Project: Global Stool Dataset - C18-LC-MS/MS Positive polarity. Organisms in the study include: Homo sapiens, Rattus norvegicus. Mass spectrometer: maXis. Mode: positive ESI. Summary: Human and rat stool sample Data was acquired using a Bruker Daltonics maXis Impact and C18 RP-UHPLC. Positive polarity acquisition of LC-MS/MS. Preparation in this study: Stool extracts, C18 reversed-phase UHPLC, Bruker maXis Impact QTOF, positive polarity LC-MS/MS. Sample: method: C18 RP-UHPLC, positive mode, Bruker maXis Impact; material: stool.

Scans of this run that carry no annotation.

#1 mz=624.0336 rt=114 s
393.9670/4
413.9770/3
415.9707/2
455.9866/3
475.9929/4
477.9878/8
540.0045/16
558.0125/4
622.0284/100
624.0306/3

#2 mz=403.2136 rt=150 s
120.0748/33
129.1009/38
136.0743/37
187.1071/100
187.1337/29
189.1222/31
201.1211/26
224.1006/34
229.1555/71
323.1994/26

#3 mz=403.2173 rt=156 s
127.0486/32
129.1032/28
141.1033/29
164.1037/30
187.1062/100
189.1195/37
201.1183/27
215.1001/51
229.1509/34
323.1909/31

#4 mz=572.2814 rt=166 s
110.0707/42
156.0749/100
171.0735/24
187.1062/34
201.1216/26
214.1179/21
230.1158/28
255.1413/43
266.1113/22
572.2859/22

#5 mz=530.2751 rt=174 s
141.1016/54
145.0607/37
169.0951/100
201.1244/50
215.1399/46
229.1526/64
244.1646/74
266.1497/45
297.1898/38
337.1839/59

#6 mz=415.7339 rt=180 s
136.0757/61
141.0998/54
147.1138/50
169.1303/73
183.1107/49
183.1472/62
197.1271/52
201.1244/100
216.0975/49
226.0832/51

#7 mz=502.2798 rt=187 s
131.1160/80
136.0736/45
148.0605/51
173.1302/68
197.1282/54
213.1220/43
214.1501/62
225.1227/68
242.1490/100
371.1950/54

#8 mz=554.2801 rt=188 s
136.0762/39
159.1126/59
183.1449/26
187.1040/91
189.0860/30
201.1245/38
207.1121/100
215.1404/24
235.1076/57
269.1152/44

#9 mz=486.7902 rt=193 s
129.1018/69
186.1221/49
197.1285/68
199.1806/70
201.1223/100
204.1314/73
216.0963/43
229.1178/51
242.1500/51
243.1337/54

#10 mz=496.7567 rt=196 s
110.0709/100
143.1169/81
171.1125/50
199.1060/83
221.1027/44
227.1012/49
235.1170/48
330.2032/40
356.1435/44
493.2065/46

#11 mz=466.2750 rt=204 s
120.0800/91
129.1016/80
171.1108/68
183.1486/55
187.1417/85
197.1260/60
219.1325/62
221.1276/93
231.1094/57
234.1435/100

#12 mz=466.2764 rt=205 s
120.0814/57
129.1015/58
169.1305/48
173.0915/79
176.1034/42
183.1481/61
187.1058/44
187.1423/42
201.1246/42
234.1462/100

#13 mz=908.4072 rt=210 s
204.0959/8
223.1088/18
251.1031/17
270.1107/8
380.1469/23
398.1697/12
416.1799/100
417.1817/22
493.2346/9
908.4104/13

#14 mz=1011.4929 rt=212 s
317.1480/21
414.1974/100
415.2042/19
454.2668/19
482.2612/57
483.2659/19
539.2853/32
584.2686/36
681.3231/45
682.3256/24

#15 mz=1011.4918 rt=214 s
254.1501/25
268.1275/24
414.1985/100
415.2024/35
436.2540/26
482.2635/54
483.2626/25
539.2787/39
584.2646/23
681.3194/61

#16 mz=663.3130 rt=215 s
145.0596/69
173.1269/57
175.1180/48
197.1279/44
199.1791/58
217.0858/46
268.1599/52
285.1563/47
628.3406/100
629.3477/60

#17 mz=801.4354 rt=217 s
203.1021/90
215.1385/43
286.1744/47
357.2156/53
397.2084/55
415.2148/70
486.2589/100
510.3012/38
528.3048/50
599.3400/100

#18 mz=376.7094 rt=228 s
110.0710/42
157.1323/40
162.1001/16
166.0603/30
181.1078/15
207.1219/27
209.1019/24
235.1181/100
236.1210/18
306.1546/20

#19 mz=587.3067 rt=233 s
120.0799/91
134.0426/54
147.1110/89
155.0806/100
159.0738/56
187.0702/56
205.0813/73
233.1633/76
401.1741/58
457.2350/77

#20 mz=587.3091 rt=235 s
129.1007/45
173.0552/78
216.0955/44
229.1207/42
231.1675/31
244.0914/100
261.1602/31
268.1658/35
357.1730/68
457.2359/43

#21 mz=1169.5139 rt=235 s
268.1625/14
339.2070/13
472.2390/100
473.2412/39
517.2128/13
635.3024/32
680.2690/20
681.2789/19
698.2822/22
1169.5221/22

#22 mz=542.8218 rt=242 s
120.0796/81
143.1167/69
175.1205/82
200.1446/67
201.1231/76
215.1383/83
225.1220/79
229.1527/83
242.1498/100
243.1357/76

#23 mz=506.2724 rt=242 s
124.0854/52
129.1014/100
136.0764/70
147.1129/90
166.0872/60
185.1619/73
186.1242/52
197.1292/57
227.1690/60
272.1229/47

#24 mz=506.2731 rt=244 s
120.0800/52
124.0832/63
129.1022/80
136.0750/100
172.1083/51
173.1297/54
183.1117/50
185.1641/61
201.1215/82
228.1359/62

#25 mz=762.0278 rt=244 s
120.0793/100
155.0829/27
169.1280/24
215.1399/24
286.1442/26
396.1834/34
436.2504/25
535.2505/46
676.2970/39
677.3030/33

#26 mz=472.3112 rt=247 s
117.1016/51
120.0791/33
132.1006/37
194.0798/47
196.1436/27
211.1078/36
215.1347/40
228.1340/100
243.1339/30
245.1859/27

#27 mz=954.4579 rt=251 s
183.1482/35
211.1440/57
214.1178/31
293.1131/29
374.2057/45
503.2487/42
504.2538/23
741.3428/100
742.3541/36
954.4567/35

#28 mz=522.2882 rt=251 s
120.0786/46
136.0730/52
143.1170/100
171.1127/81
173.1292/32
182.0807/47
193.0987/30
201.1218/84
239.1015/35
263.1404/48

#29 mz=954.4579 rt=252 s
183.1490/52
211.1428/54
214.1178/29
293.1094/27
374.2064/35
503.2483/39
531.2110/23
741.3453/100
742.3488/42
954.4528/26

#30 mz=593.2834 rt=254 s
110.0693/62
120.0805/100
129.1011/60
136.0717/66
167.0787/61
173.1256/54
185.1602/72
231.0962/56
253.0914/62
418.2278/47

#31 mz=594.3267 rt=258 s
120.0787/36
136.0753/53
139.0853/42
215.1366/28
245.1122/100
246.1164/26
265.1107/27
298.1566/83
299.1519/26
470.3105/36

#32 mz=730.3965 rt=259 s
147.0761/47
201.1231/56
215.1348/45
229.1152/100
243.1340/60
244.1322/38
260.1544/42
342.2016/64
401.2023/62
471.2411/66

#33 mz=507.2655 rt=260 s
120.0795/45
129.1027/14
136.0772/10
166.0857/10
199.1778/11
201.1012/10
233.1646/27
247.1096/100
248.1134/17
301.1151/10

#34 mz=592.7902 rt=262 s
120.0834/40
130.0633/35
136.0746/36
173.1273/40
201.1193/100
215.1376/61
233.1513/30
300.1935/31
333.1699/30
466.2968/39

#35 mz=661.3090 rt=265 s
143.1162/100
159.0875/38
171.1110/56
215.1376/53
226.1520/44
228.0951/56
229.1516/65
258.1431/36
407.2004/38
522.2142/31

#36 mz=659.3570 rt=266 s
120.0821/35
129.1018/29
143.1156/61
157.0591/30
157.0941/35
171.1133/27
226.1518/41
228.0990/100
229.1521/94
333.1449/28

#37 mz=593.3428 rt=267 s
120.0803/49
129.1017/52
173.1267/39
199.1791/80
215.1408/100
229.1180/48
233.1571/43
261.1539/38
341.2190/64
576.3826/56

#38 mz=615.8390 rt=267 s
120.0816/29
129.1028/30
131.0810/32
173.1258/27
226.1546/28
228.1103/25
229.1531/100
230.1569/36
257.1711/26
472.3022/27

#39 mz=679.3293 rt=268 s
132.1005/17
189.1229/16
201.1223/16
235.1069/100
236.1097/15
263.1023/97
264.1043/15
300.1549/18
318.1678/17
362.1709/35

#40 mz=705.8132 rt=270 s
120.0801/38
136.0739/59
165.0542/72
182.0797/59
234.1223/100
260.0868/45
262.1165/44
295.1631/25
359.1719/28
525.2272/34

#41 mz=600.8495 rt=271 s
142.1219/23
175.1172/34
187.1425/100
197.1268/52
201.1215/23
215.1383/57
216.0975/28
310.2110/22
387.2671/48
559.3167/52

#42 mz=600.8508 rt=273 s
175.1169/38
183.1130/32
186.1216/35
187.1419/100
197.1290/55
201.1223/40
215.1382/60
216.0956/32
387.2711/47
559.3195/53

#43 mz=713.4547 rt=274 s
171.1124/82
200.1047/58
242.1485/73
284.1980/58
299.1693/87
313.1830/66
384.2190/62
412.2528/100
483.2899/90
583.3615/58

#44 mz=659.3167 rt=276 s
124.0855/19
136.0743/100
159.0899/35
246.1343/20
258.1454/15
281.1252/16
317.1873/25
356.1815/15
398.7181/23
417.1427/15

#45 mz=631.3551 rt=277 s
131.0803/37
159.0746/48
173.1289/30
201.1238/51
205.0997/29
215.1414/38
229.1184/43
272.1626/24
369.1719/32
387.1851/100

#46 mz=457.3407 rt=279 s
110.0708/8
180.1006/21
185.1623/24
199.1806/12
213.1601/19
227.1755/14
311.1980/9
386.2658/11
440.3164/31
457.3439/100

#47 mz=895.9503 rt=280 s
215.1343/21
223.1085/87
251.1010/75
252.1024/18
380.1444/100
381.1485/23
475.2226/27
493.2285/19
650.3342/19
706.8889/16

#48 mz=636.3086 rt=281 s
120.0788/9
150.0558/8
231.1133/17
247.1092/100
248.1117/20
249.1206/43
250.1253/13
251.1256/8
277.1171/30
360.1952/8

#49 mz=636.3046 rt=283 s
120.0778/33
129.1021/29
169.1351/32
219.0778/30
229.1566/28
231.1076/28
247.1091/100
249.1218/68
277.1143/55
360.1929/26

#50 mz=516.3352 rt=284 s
143.1161/100
171.1120/81
187.1441/76
197.1266/36
201.1236/58
215.1380/83
233.1490/84
270.1040/40
284.1963/30
367.2275/25

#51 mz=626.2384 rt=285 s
129.1007/31
201.1210/56
301.1470/37
319.1519/94
377.1349/46
394.1678/39
497.1984/65
541.0143/29
623.0323/100
624.0352/57

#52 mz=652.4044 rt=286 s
161.1290/11
255.2088/31
435.2695/18
545.3475/17
574.3715/27
575.3762/13
592.3843/100
593.3863/29
634.3998/15
652.4081/58

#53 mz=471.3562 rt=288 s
120.0794/7
136.0803/7
159.0922/7
169.0978/7
195.0759/6
215.1267/8
217.1271/6
386.2632/9
415.6947/6
471.3551/100

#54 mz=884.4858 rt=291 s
155.0750/15
224.1080/22
242.1160/28
279.1314/100
301.1487/16
366.1673/19
382.1942/25
520.2405/74
521.2423/32
688.3157/33

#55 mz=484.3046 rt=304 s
105.0709/18
110.0698/17
120.0808/22
140.0614/13
159.0935/20
166.0848/16
180.0952/19
201.1130/15
205.0937/16
484.3027/100

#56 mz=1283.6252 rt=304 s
141.0152/46
145.0465/63
146.0516/24
163.0589/100
217.1944/27
321.0842/26
405.3481/42
423.3563/89
424.3624/29
441.3682/44

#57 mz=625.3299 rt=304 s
287.9480/4
351.9561/4
393.9716/6
455.9863/5
477.9908/9
540.0070/16
558.0143/8
559.0184/4
622.0275/100
623.0288/33

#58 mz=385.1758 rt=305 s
120.0812/25
124.0768/25
130.0615/34
147.0800/23
153.0200/21
166.0804/22
255.1161/28
283.1007/20
301.1167/22
385.1749/100

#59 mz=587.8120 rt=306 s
129.1004/13
201.1225/24
215.1374/100
216.1381/17
217.1317/25
244.1292/11
245.1288/32
246.1322/7
358.2097/11
489.2473/12

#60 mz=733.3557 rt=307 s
126.0542/21
138.0540/61
144.0659/22
145.0643/3
168.0642/39
186.0749/47
187.0808/6
204.0859/100
205.0893/8
222.0980/3

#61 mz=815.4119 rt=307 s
118.0848/10
136.0696/10
149.0723/11
159.0895/12
221.1029/10
229.1539/100
309.1487/10
328.1594/12
343.1888/21
508.7077/11

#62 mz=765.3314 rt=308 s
138.0543/4
519.1957/100
520.1974/26
521.2042/8
640.2471/8
641.2600/12
642.2622/8
643.2682/5
763.3095/6
765.3335/40

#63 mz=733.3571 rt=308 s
126.0536/30
138.0539/71
139.0573/14
144.0659/25
168.0642/41
186.0740/45
187.0776/7
204.0848/100
205.0897/11
222.0958/10

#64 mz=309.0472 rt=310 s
166.0141/12
167.0269/25
168.0112/23
206.0821/13
209.0378/100
210.0412/18
211.0358/16
225.9966/24
263.0790/25
292.2300/18

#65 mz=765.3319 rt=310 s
136.0774/6
163.0401/6
358.0137/8
519.1961/100
520.2015/25
640.2551/10
641.2646/11
642.2591/8
763.3179/6
765.3333/27

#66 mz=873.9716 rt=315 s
126.0544/42
159.0915/100
188.1084/41
201.1215/35
233.1654/38
272.1693/65
431.2273/35
447.2247/37
583.3575/36
810.4955/33

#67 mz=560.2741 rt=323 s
120.0810/8
136.0766/12
263.1363/9
329.1462/13
377.1828/12
435.1858/17
436.1983/100
437.2024/45
438.2095/12
560.2794/12

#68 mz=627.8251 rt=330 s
120.0793/13
197.1621/9
221.1270/12
247.1099/100
248.1124/12
249.1193/11
259.0907/9
277.1180/7
406.1593/7
507.2068/6

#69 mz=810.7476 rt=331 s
129.0988/26
136.0742/100
189.0853/36
200.1378/26
284.1590/29
303.1775/48
402.2428/54
501.3139/54
572.3539/58
703.3895/70

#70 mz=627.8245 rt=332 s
120.0808/15
129.1014/10
136.0743/15
214.1898/9
221.1282/12
247.1099/100
248.1125/20
249.1166/13
259.0916/8
406.1583/9

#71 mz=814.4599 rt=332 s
136.0732/15
145.0452/8
412.3220/13
430.3279/26
472.3387/11
490.3449/11
572.3486/9
754.4348/24
755.4404/16
814.4568/100

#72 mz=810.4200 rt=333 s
129.1003/47
136.0749/100
200.1450/53
245.1297/43
284.1627/43
501.3002/37
572.3480/56
703.3918/60
704.3804/38
754.4379/40

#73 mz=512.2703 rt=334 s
144.0953/100
145.0959/75
157.1003/85
159.1163/74
199.1475/70
213.1615/94
223.1395/91
229.1532/79
331.1919/82
412.2855/79

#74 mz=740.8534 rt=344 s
110.0697/29
124.0848/15
136.0746/100
147.0428/21
159.0896/53
183.1467/18
239.1122/16
246.1313/16
275.1245/17
317.1874/19

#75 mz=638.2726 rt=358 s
162.0220/29
177.0322/100
179.0458/58
283.1679/18
285.1837/34
288.0612/14
308.0908/36
317.1536/16
337.2531/20
412.2813/17

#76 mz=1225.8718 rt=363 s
337.2536/5
355.2627/82
356.2655/25
373.2730/100
374.2766/29
391.2839/23
392.2838/6
799.5744/4
817.5887/8
818.5882/5

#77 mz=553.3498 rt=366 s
227.1439/40
319.2451/37
337.2512/100
338.2596/43
355.2553/47
394.2744/60
395.2768/36
438.2937/26
499.3005/42
536.2451/26

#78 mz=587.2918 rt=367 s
201.1234/42
346.1932/22
348.2089/28
406.2116/26
421.2394/28
462.2042/29
463.2115/26
464.2193/100
465.2254/84
466.2316/33

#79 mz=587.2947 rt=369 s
201.1244/49
299.1399/18
343.1664/23
348.2100/33
392.1956/23
406.2158/26
421.2381/30
464.2201/77
465.2288/100
466.2342/29

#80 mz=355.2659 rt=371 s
95.0867/35
105.0712/37
107.0834/43
131.0857/38
145.1008/35
155.1434/40
157.1027/33
159.1156/50
171.1164/46
355.2663/100

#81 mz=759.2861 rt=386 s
297.1204/53
298.1251/13
299.1393/36
353.2344/16
473.1560/16
583.2530/100
584.2579/33
585.2628/28
741.2799/14
759.2889/54

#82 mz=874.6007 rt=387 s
293.2086/9
337.2497/28
338.2530/8
412.2811/100
413.2877/25
430.2930/83
431.2933/20
447.2700/12
448.2973/21
466.3140/33

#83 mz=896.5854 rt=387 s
355.2541/22
371.2580/7
373.2743/5
448.2935/6
487.3019/10
488.2071/5
488.2959/100
489.3009/28
490.3006/5
491.3267/10

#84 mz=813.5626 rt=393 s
245.1556/12
271.1709/18
335.2396/33
353.2518/100
354.2543/23
355.2665/59
371.2621/51
372.2652/12
373.2772/19
389.2722/41

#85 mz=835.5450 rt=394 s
353.2510/5
354.2543/5
355.2643/4
371.2604/7
389.2673/4
429.2663/100
430.2695/25
431.2734/9
447.2779/22
448.2785/7

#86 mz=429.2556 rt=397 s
145.1008/32
157.1009/28
161.1274/18
175.1110/19
185.1282/18
229.1513/22
242.1211/21
319.2224/17
427.2275/17
429.2539/100

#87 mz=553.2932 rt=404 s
119.0818/19
133.0996/23
144.1019/31
145.0992/25
183.0623/23
213.1642/20
229.1530/21
274.1142/21
502.2944/26
553.2925/100

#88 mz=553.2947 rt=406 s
145.1034/40
159.0787/95
159.1176/42
201.1668/46
331.1931/47
377.2809/77
413.2388/43
497.3412/60
502.2969/100
553.2906/64

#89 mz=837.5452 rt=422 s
355.2609/27
356.2666/9
373.2730/49
374.2749/20
426.3219/9
429.2597/67
430.2622/14
431.2753/100
432.2778/22
449.2838/12

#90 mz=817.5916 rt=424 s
245.1530/10
319.2419/7
337.2521/16
355.2688/100
356.2681/93
357.2690/12
373.2769/97
374.2775/58
375.2799/6
391.2834/6

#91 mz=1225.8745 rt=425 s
355.2658/82
356.2668/40
373.2774/100
374.2781/70
391.2838/15
799.5714/15
800.5754/8
817.5865/39
818.5889/31
819.5880/8

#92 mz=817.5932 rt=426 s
245.1530/11
319.2411/8
337.2519/18
355.2693/100
355.8864/7
356.2682/96
357.2692/13
373.2773/98
374.2778/67
375.2792/7

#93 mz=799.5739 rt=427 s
153.1293/9
165.1331/8
317.2484/8
353.2454/24
354.2486/10
355.2615/100
355.3272/8
356.2706/20
373.2731/35
374.2716/27

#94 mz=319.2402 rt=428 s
102.0886/51
104.0567/60
117.0575/52
135.1187/59
179.0806/53
182.1134/53
209.1309/100
225.1334/63
254.1877/68
255.1139/55

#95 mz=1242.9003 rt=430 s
355.2628/51
356.2659/14
373.2728/100
374.2754/25
391.2831/16
426.3211/93
427.3232/25
431.2749/19
817.5835/45
818.5862/23

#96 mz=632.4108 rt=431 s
245.1508/7
355.2624/100
356.2644/25
373.2719/11
429.2291/8
447.2404/30
448.2434/6
465.2499/40
466.2519/10
483.2622/7

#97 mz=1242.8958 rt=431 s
355.2626/41
356.2645/13
373.2733/100
374.2760/25
391.2836/13
426.3205/87
427.3236/25
431.2758/22
817.5825/35
818.5859/22

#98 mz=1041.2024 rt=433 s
355.2611/100
356.2653/26
373.2721/85
374.2751/23
632.4135/33
632.9099/27
633.2559/23
633.4127/14
855.5300/41
856.5323/27

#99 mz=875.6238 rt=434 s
355.2622/40
356.2653/12
373.2726/28
374.2752/7
395.2931/8
413.3043/100
414.3076/34
415.3112/6
431.3138/77
432.3168/24

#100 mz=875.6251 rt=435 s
355.2618/41
356.2654/11
373.2726/23
374.2776/6
395.2934/8
399.3254/5
413.3045/100
414.3071/33
431.3147/68
432.3175/24

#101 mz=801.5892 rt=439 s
245.1536/6
319.2426/4
337.2523/5
355.2623/100
356.2643/32
357.2715/12
373.2730/43
374.2752/10
375.2737/3
409.2333/3

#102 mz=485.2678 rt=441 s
103.0413/4
162.1109/100
163.1135/13
324.1591/5
342.1694/6
413.3007/5
414.3057/4
426.1927/11
427.2021/3
429.2910/3

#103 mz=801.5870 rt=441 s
135.1181/5
245.1548/9
337.2481/9
355.2614/100
356.2670/26
357.2752/18
358.2859/9
373.2722/47
374.2775/20
409.2321/14

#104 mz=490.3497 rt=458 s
193.1199/10
217.1214/17
231.1361/7
257.1502/7
271.1657/8
313.2148/100
314.2182/34
323.1946/8
325.2144/7
326.2267/8

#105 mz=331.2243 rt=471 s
109.0985/25
175.0701/20
188.0809/23
193.1198/33
205.1251/24
223.1054/30
245.1527/100
246.1591/20
257.1599/19
269.1474/28

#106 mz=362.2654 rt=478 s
130.9825/10
135.0771/11
146.1053/11
151.0015/8
193.1201/9
246.1169/8
319.1961/10
337.2026/9
360.2453/14
362.2640/100

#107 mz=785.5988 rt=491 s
161.1319/7
175.1475/7
195.1376/7
215.1792/7
247.1687/6
275.2002/8
339.2677/11
357.2836/100
358.2834/79
359.2852/8

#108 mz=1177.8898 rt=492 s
339.2679/13
357.2851/100
357.9021/7
358.2840/98
359.2850/13
375.2905/46
376.2922/12
393.2993/8
785.5933/12
786.5963/5

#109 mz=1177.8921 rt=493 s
339.2680/19
357.2859/100
357.9055/11
358.2843/100
359.2850/15
375.2902/53
376.2923/13
393.2996/8
785.5952/15
786.5970/5

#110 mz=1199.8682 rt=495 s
357.2776/10
358.2806/3
415.2820/100
416.2842/26
417.2871/4
433.2917/17
434.2934/5
805.5334/1
807.5745/4
808.5740/2

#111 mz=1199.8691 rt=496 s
357.2777/15
358.2810/3
415.2812/100
416.2843/30
417.2863/4
433.2914/19
434.2952/5
805.5275/2
807.5767/5
808.5759/3

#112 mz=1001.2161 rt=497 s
357.2775/100
358.2801/28
415.2812/41
416.2832/10
433.2904/11
449.2564/11
787.5197/8
805.5297/15
806.5233/9
841.5497/9

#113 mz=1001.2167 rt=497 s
357.2775/100
358.2814/29
415.2811/42
416.2818/11
433.2931/7
449.2587/11
787.5165/10
805.5255/18
806.5356/9
841.5485/7

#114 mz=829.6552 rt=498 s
189.1622/6
243.2103/6
299.2566/9
357.2772/21
365.3208/6
383.3286/15
384.3325/7
401.3407/100
402.3436/23
419.3510/10

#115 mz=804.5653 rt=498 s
355.2596/21
356.2653/10
357.2773/100
358.2819/33
415.2803/97
416.2823/19
431.2446/13
432.2471/10
433.2902/16
449.2576/30

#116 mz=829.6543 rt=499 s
243.2121/7
257.2228/6
299.2548/7
357.2776/20
358.2806/7
365.3184/6
383.3284/16
401.3410/100
402.3440/28
419.3530/12

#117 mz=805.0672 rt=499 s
355.2619/12
357.2786/69
358.2798/19
373.2714/8
415.2806/100
416.2837/16
431.2447/12
433.2910/14
449.2550/19
450.2631/7

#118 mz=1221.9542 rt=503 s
357.2783/100
358.2818/32
365.3197/11
375.2896/10
383.3307/74
384.3332/27
401.3393/55
402.3429/21
419.3530/20
437.3642/10
